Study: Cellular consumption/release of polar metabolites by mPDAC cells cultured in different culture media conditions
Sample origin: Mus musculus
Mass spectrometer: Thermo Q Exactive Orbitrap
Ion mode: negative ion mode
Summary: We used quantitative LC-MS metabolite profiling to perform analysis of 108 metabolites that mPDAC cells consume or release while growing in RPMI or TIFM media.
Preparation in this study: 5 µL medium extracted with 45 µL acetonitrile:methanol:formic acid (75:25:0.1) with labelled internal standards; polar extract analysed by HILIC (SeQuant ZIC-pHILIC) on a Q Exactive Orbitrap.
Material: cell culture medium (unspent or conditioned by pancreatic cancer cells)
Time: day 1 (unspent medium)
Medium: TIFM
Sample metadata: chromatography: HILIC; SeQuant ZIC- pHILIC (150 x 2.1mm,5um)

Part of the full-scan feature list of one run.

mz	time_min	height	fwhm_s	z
282.087	7.96	4.8e4	13	-
120.050	7.96	4.2e4	8	-
94.990	7.96	4.0e4	17	-
422.607	7.96	2.3e4	6	-
187.099	7.98	1.2e5	14	1
293.040	7.98	4.4e4	8	-
308.114	7.98	2.8e4	7	-
164.037	7.98	2.6e4	10	-
115.922	7.98	2.0e4	50	-
76.971	8.00	2.6e5	6	-
191.021	8.00	1.6e5	79	-
301.128	8.00	9.1e4	14	-
325.187	8.00	5.0e4	84	-
180.099	8.00	2.6e4	11	-
338.189	8.00	2.5e4	6	-
416.010	8.02	1.1e5	8	-
118.070	8.02	8.1e4	12	-
340.028	8.02	5.3e4	7	-
276.014	8.02	5.1e4	9	-
165.021	8.02	4.3e4	33	-
415.013	8.02	2.8e4	5	-
160.951	8.02	2.5e4	5	-
337.036	8.04	1.8e5	8	-
152.004	8.04	5.4e4	9	-
276.160	8.06	1.5e5	11	-
290.140	8.06	7.1e4	19	-
140.073	8.06	6.1e4	43	-
166.995	8.06	4.7e4	7	-
234.057	8.06	2.9e4	7	-
321.166	8.08	2.7e5	7	-
218.054	8.08	2.0e5	24	-
164.075	8.08	1.9e5	12	-
136.053	8.08	1.4e5	5	-
74.024	8.08	1.2e5	6	-
120.068	8.08	8.2e4	14	-
222.052	8.08	7.5e4	18	-
187.063	8.08	3.1e4	9	-
359.980	8.08	3.0e4	6	-
184.063	8.10	8.7e4	64	-
285.123	8.10	7.6e4	19	-
